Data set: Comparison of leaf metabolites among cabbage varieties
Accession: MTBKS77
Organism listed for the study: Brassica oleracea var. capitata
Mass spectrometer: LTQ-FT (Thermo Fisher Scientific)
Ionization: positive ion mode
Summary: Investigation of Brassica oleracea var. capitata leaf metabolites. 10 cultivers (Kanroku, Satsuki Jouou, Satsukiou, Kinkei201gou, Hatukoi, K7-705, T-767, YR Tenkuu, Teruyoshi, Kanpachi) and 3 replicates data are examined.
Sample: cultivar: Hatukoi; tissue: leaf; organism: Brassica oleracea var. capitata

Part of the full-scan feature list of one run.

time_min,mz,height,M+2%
5.79,810.287,1.1e4,-
5.82,1123.649,2.8e4,-
5.86,308.009,2.6e4,-
5.93,826.410,8.6e3,-
5.95,312.998,4.2e4,-
5.95,1217.519,1.2e4,-
5.98,821.408,1.5e4,-
5.98,1125.541,7.3e3,-
6.05,267.949,9.3e3,-
6.12,810.339,3.6e4,-
6.12,311.992,2.9e4,-
6.12,307.989,2.3e4,-
6.12,829.390,1.1e4,-
6.12,236.177,1.1e4,-
6.15,235.183,5.6e4,-
6.15,378.044,9.0e3,-
6.18,235.173,7.6e3,-
6.20,147.076,4.7e4,-
6.20,380.032,4.2e4,-
6.20,258.110,3.4e4,-
6.20,705.184,3.1e4,-
6.20,326.122,1.6e4,-
6.22,325.123,4.9e4,-
6.22,325.092,1.1e4,-
6.25,556.167,5.1e4,-
6.25,361.134,2.1e4,-
6.28,203.150,5.8e4,-
6.28,377.041,3.5e4,-
6.28,214.051,1.8e4,-
6.28,204.084,9.5e3,-
6.28,384.139,8.0e3,-
6.30,1139.653,4.3e4,-
6.30,147.076,4.1e4,-
6.30,489.188,2.0e4,-
6.34,476.160,2.1e4,-
6.37,446.186,5.7e4,-
6.37,381.069,4.1e4,-
6.37,836.270,3.8e4,-
6.37,783.216,3.0e4,-
6.37,494.138,2.5e4,-
6.37,223.471,1.9e4,-
6.40,276.114,5.8e4,-
6.40,1065.312,5.5e4,-
6.40,724.199,4.4e4,-
6.40,432.170,2.8e4,-
6.40,494.147,2.3e4,-
6.42,505.176,5.6e4,-
6.42,458.181,5.4e4,-
6.42,458.173,4.8e4,-
6.42,138.055,2.5e4,-
6.42,204.086,1.6e4,-
6.46,684.255,5.9e4,-
6.46,543.132,5.2e4,-
6.46,832.293,5.0e4,-
6.46,702.234,4.3e4,-
6.46,1027.355,4.0e4,-
6.46,458.196,2.6e4,-
6.46,381.084,2.2e4,-
6.46,148.060,1.7e4,-
6.46,523.186,1.6e4,-
6.46,223.475,1.6e4,-
6.49,490.170,5.9e4,-
6.49,1386.496,5.3e4,-
6.49,864.318,3.7e4,-
6.49,1174.406,3.7e4,-
6.49,379.038,3.3e4,-
6.49,266.232,1.9e4,-
6.49,723.162,1.6e4,-
6.52,432.171,4.2e4,-
6.52,948.304,2.3e4,-
6.52,489.177,1.8e4,-
6.55,264.073,5.0e4,-
6.55,846.309,4.6e4,-
6.55,222.097,3.3e4,-
6.55,707.221,2.8e4,-
6.55,475.177,2.7e4,-
6.55,264.075,1.3e4,-
6.57,644.143,4.4e4,-
6.57,236.184,3.7e4,-
6.57,965.330,2.7e4,-
6.57,365.105,2.1e4,-
6.57,335.061,1.8e4,-
6.60,379.038,4.3e4,-
6.60,242.086,3.3e4,-
6.60,462.181,1.2e4,-
6.60,308.000,8.5e3,-
6.63,981.473,1.8e4,-
6.63,381.085,1.5e4,-
6.63,441.100,1.2e4,-
6.63,266.227,8.5e3,-
6.66,543.132,4.1e4,-
6.66,609.301,1.6e4,-
6.66,381.035,1.6e4,-
6.66,610.259,1.3e4,-
6.70,378.031,4.4e4,-
6.70,1139.651,4.0e4,-
6.70,147.076,2.8e4,-
6.70,476.160,1.3e4,-
6.70,610.210,1.1e4,-
6.70,391.284,1.1e4,-
6.70,811.400,9.9e3,-
6.73,263.015,3.4e4,-
6.73,266.232,3.0e4,-
6.73,249.206,2.6e4,-
6.73,263.011,1.9e4,-
6.73,432.171,1.2e4,-
6.76,609.292,2.3e4,-
6.76,811.918,2.0e4,-
6.76,610.273,1.1e4,-
6.76,818.413,9.6e3,-
6.76,810.436,7.5e3,-
6.78,1118.721,5.2e4,-
6.78,225.060,2.7e4,-
6.78,242.083,1.8e4,-
6.78,625.275,1.7e4,-
6.78,810.875,1.5e4,-
6.78,204.087,1.2e4,-
6.81,377.041,5.4e4,-
6.81,1120.728,1.3e4,-
6.81,242.089,1.1e4,-
6.87,441.055,4.0e4,-
6.92,1495.800,5.5e4,-
6.92,1101.614,1.9e4,-
6.95,366.285,5.5e4,-
6.95,380.038,1.2e4,-
6.98,378.025,4.6e4,-
6.98,810.399,2.8e4,-
7.04,235.179,5.7e4,-
7.04,236.183,2.8e4,-
7.11,235.176,2.8e4,-
7.15,378.026,4.5e4,-
7.15,147.076,2.7e4,-
7.18,236.184,4.2e4,-
7.18,1139.650,3.0e4,-
7.18,147.076,2.7e4,-
7.18,1123.677,2.1e4,-
7.18,382.029,1.5e4,-
7.18,159.114,1.2e4,-
7.21,612.208,1.8e4,-
7.25,376.029,5.4e4,-
7.25,360.150,5.3e4,-
7.25,610.210,1.4e4,-
7.25,376.046,1.0e4,-
7.28,360.141,9.0e3,-
7.31,539.621,1.8e4,-
7.34,249.206,2.5e4,-
7.34,294.263,1.8e4,-
7.34,539.611,1.3e4,-
7.34,469.353,8.6e3,-
7.38,325.113,2.5e4,-
7.38,610.273,1.6e4,-
7.38,198.185,8.8e3,-
7.42,381.035,1.5e4,-
7.42,269.814,1.2e4,-
7.45,379.038,3.8e4,-
7.45,810.436,1.1e4,-
7.45,811.902,8.7e3,-
7.48,150.058,1.9e4,-
7.48,381.079,1.5e4,-
7.48,324.207,1.2e4,-
7.48,269.809,1.1e4,-
7.51,224.185,1.6e4,-
7.51,266.228,8.0e3,-
7.54,308.091,2.6e4,-
7.54,235.183,1.5e4,-
7.57,150.058,1.8e4,-
7.62,210.061,3.4e4,-
7.66,427.016,1.4e4,-
7.69,249.205,2.0e4,-
7.69,198.097,8.9e3,-
7.72,230.990,1.8e4,-
7.75,552.176,1.2e4,-
7.78,230.990,2.2e4,-
7.78,437.972,2.0e4,-
7.78,906.428,1.4e4,-
7.78,589.082,1.1e4,-
7.78,325.112,9.4e3,-
7.81,402.087,1.9e4,-
7.81,294.264,9.8e3,-
7.86,438.980,1.7e4,-
7.86,619.044,1.2e4,-
7.89,207.159,9.4e3,-
7.92,224.185,1.1e4,-
7.92,198.185,1.1e4,-
7.98,236.184,3.1e4,-
7.98,230.990,2.2e4,-
7.98,210.058,1.2e4,-
7.98,159.113,1.1e4,-
7.98,324.206,8.8e3,-
8.01,409.019,2.7e4,-
8.01,437.972,2.1e4,-
8.01,380.037,7.0e3,-
8.05,402.087,2.5e4,-
8.05,210.059,1.3e4,-
8.09,329.006,8.6e3,-
8.16,224.185,9.0e3,-
8.19,378.039,2.6e4,-
8.25,409.019,2.1e4,-
8.28,309.997,8.8e3,-
8.28,397.055,7.1e3,-
8.33,438.980,1.1e4,-
8.33,294.264,9.4e3,-
8.33,379.967,7.9e3,-
8.36,379.029,7.2e3,-
8.39,230.990,1.1e4,-
8.39,607.265,1.1e4,-
8.39,1102.620,7.7e3,-
8.43,540.612,2.9e4,-
8.43,308.091,1.6e4,-
8.43,382.029,1.2e4,-
8.43,380.038,8.1e3,-
8.43,329.006,7.0e3,-
8.46,236.184,3.3e4,-
8.46,159.113,1.9e4,-
8.46,610.211,1.5e4,-
8.46,224.185,1.3e4,-
8.46,198.185,1.2e4,-
8.46,811.400,1.1e4,-
8.46,539.620,1.0e4,-
8.49,249.206,2.1e4,-
8.49,541.281,7.7e3,-
8.52,609.234,7.7e3,-
8.57,266.232,4.3e4,-
8.57,612.208,2.4e4,-
8.57,441.066,2.2e4,-
8.57,360.150,1.8e4,-
8.57,1101.736,8.2e3,-
8.57,1121.730,7.7e3,-
8.61,159.112,1.5e4,-
8.61,359.747,9.8e3,-
8.67,159.113,1.8e4,-
8.71,379.038,4.1e4,-
8.71,441.066,1.9e4,-
8.71,308.000,7.6e3,-
8.71,359.743,7.6e3,-
8.74,360.150,1.4e4,-
8.74,391.284,1.2e4,-
8.74,198.185,9.7e3,-
8.74,269.814,7.2e3,-
8.79,469.353,2.5e4,-
8.79,382.029,1.5e4,-
8.79,611.213,7.5e3,-
8.82,378.025,3.8e4,-
8.82,540.946,1.7e4,-
8.82,811.401,1.6e4,-
8.86,539.614,9.6e3,-
8.89,359.751,9.7e3,-
8.89,812.417,7.1e3,-
8.93,391.284,1.4e4,-
8.93,171.076,9.6e3,-
8.96,540.946,2.7e4,-
8.96,308.091,2.5e4,-
8.96,308.000,8.6e3,-
9.01,198.185,9.0e3,-
9.01,269.810,8.4e3,-
9.04,610.296,1.0e4,-
9.04,380.038,9.2e3,-
9.08,249.206,2.0e4,-
9.08,1124.679,1.0e4,-
9.08,267.236,8.8e3,-
9.11,382.029,1.2e4,-
9.11,811.904,1.2e4,-
9.14,259.092,1.1e4,-
9.14,308.000,9.0e3,-
9.14,906.929,7.0e3,-
9.17,171.076,1.9e4,-
9.17,381.035,1.7e4,-
9.17,309.997,8.8e3,-
9.23,324.207,1.0e4,-
9.23,1119.647,7.3e3,-
9.26,259.092,1.2e4,-
9.26,1495.806,8.3e3,-
9.29,541.280,1.1e4,-
9.32,811.919,2.1e4,-
9.32,382.029,1.2e4,-
9.32,1140.654,8.6e3,-
9.36,309.997,8.0e3,-
9.36,269.811,7.3e3,-
9.39,381.035,1.9e4,-
9.39,1101.735,7.3e3,-
9.47,210.061,9.7e3,-
9.47,198.185,9.2e3,-
9.51,551.853,1.2e4,-
9.51,224.185,9.9e3,-
9.54,236.184,2.7e4,-
9.54,324.207,1.0e4,-
9.54,359.750,7.3e3,-
9.58,1147.756,1.3e4,-
9.76,391.284,1.2e4,-
9.79,753.065,8.0e3,-
9.87,381.035,1.3e4,-
9.91,266.232,3.4e4,-
9.91,236.184,2.6e4,-
9.91,1146.752,2.1e4,-
9.94,470.356,1.4e4,-
9.94,324.207,8.8e3,-
9.97,469.353,2.7e4,-
9.97,1123.675,1.7e4,-
10.00,382.029,1.1e4,-
10.04,455.082,4.4e4,-
10.04,377.067,4.1e4,-
10.04,224.185,1.5e4,-
10.04,207.159,1.3e4,-
10.04,640.286,9.5e3,-
10.06,381.035,1.6e4,-
10.06,1121.731,7.9e3,-
10.14,409.016,2.8e4,-
10.17,195.088,8.4e3,-
10.20,249.206,1.7e4,-
10.23,438.980,4.7e4,-
10.23,210.058,3.3e4,-
10.23,906.428,2.1e4,-
10.23,631.007,1.4e4,-
10.23,619.056,1.3e4,-
10.23,198.185,1.0e4,-
10.23,1002.441,8.9e3,-
10.23,437.961,7.6e3,-
10.26,437.972,4.9e4,-
10.26,210.060,3.7e4,-
10.26,234.061,2.1e4,-
10.26,230.990,2.0e4,-
10.26,601.046,2.0e4,-
10.26,402.077,1.3e4,-
10.26,801.308,1.1e4,-
10.26,437.967,1.1e4,-
10.26,423.017,9.8e3,-
10.29,382.029,1.7e4,-
10.29,409.008,1.2e4,-
10.29,599.057,1.2e4,-
10.29,324.207,1.0e4,-
10.29,610.296,8.2e3,-
10.34,308.091,7.7e3,-
10.37,381.035,1.8e4,-
10.37,907.432,1.3e4,-
10.37,308.000,9.8e3,-
10.40,380.038,7.4e3,-
10.43,294.263,1.0e4,-
10.46,469.353,2.7e4,-
10.46,281.008,7.0e3,-
10.50,539.621,9.6e3,-
10.50,269.809,7.9e3,-
10.55,834.405,8.2e3,-
10.58,613.211,1.1e4,-
10.62,249.206,1.8e4,-
10.62,224.185,1.2e4,-
10.62,269.814,8.2e3,-
10.65,469.353,4.1e4,-
10.65,381.035,1.9e4,-
10.69,198.185,1.1e4,-
10.69,309.997,1.1e4,-
10.72,294.264,9.1e3,-
10.77,171.076,3.7e4,-
10.77,1495.803,9.2e3,-
10.80,332.133,3.8e4,-
10.80,224.185,1.1e4,-
10.84,259.088,1.2e4,-
10.87,171.076,5.0e4,-
10.87,391.284,1.0e4,-
10.87,332.126,7.6e3,-
10.90,324.207,1.2e4,-
10.95,382.029,1.3e4,-
10.95,380.037,9.0e3,-
11.05,551.351,2.1e4,-
11.05,381.035,1.5e4,-
11.08,235.182,1.9e4,-
11.08,810.937,8.8e3,-
11.08,268.061,8.8e3,-
11.08,269.810,7.0e3,-
11.12,811.905,1.0e4,-
11.17,249.206,1.6e4,-
11.17,168.015,1.0e4,-
11.17,607.265,8.3e3,-
11.20,198.185,1.0e4,-
11.20,209.041,7.9e3,-
11.24,294.264,8.7e3,-
11.27,307.081,2.9e4,-
11.27,307.077,1.8e4,-
11.27,324.207,9.7e3,-
11.30,613.159,4.8e4,-
11.30,811.401,1.1e4,-
11.38,268.061,1.0e4,-
11.45,381.035,1.4e4,-
11.48,308.000,9.8e3,-
11.52,469.353,4.2e4,-
11.52,382.029,1.1e4,-
11.55,470.356,2.2e4,-
11.55,751.068,8.2e3,-
11.55,223.108,7.4e3,-
11.60,274.007,7.2e3,-
11.64,182.081,1.1e4,-
11.67,1140.653,7.5e3,-
11.71,811.400,1.9e4,-
11.71,782.255,1.4e4,-
11.71,626.278,7.1e3,-
11.74,812.420,1.2e4,-
11.74,541.280,1.0e4,-
11.74,391.284,1.0e4,-
11.83,249.206,1.5e4,-
11.83,811.376,1.4e4,-
11.86,613.211,9.9e3,-
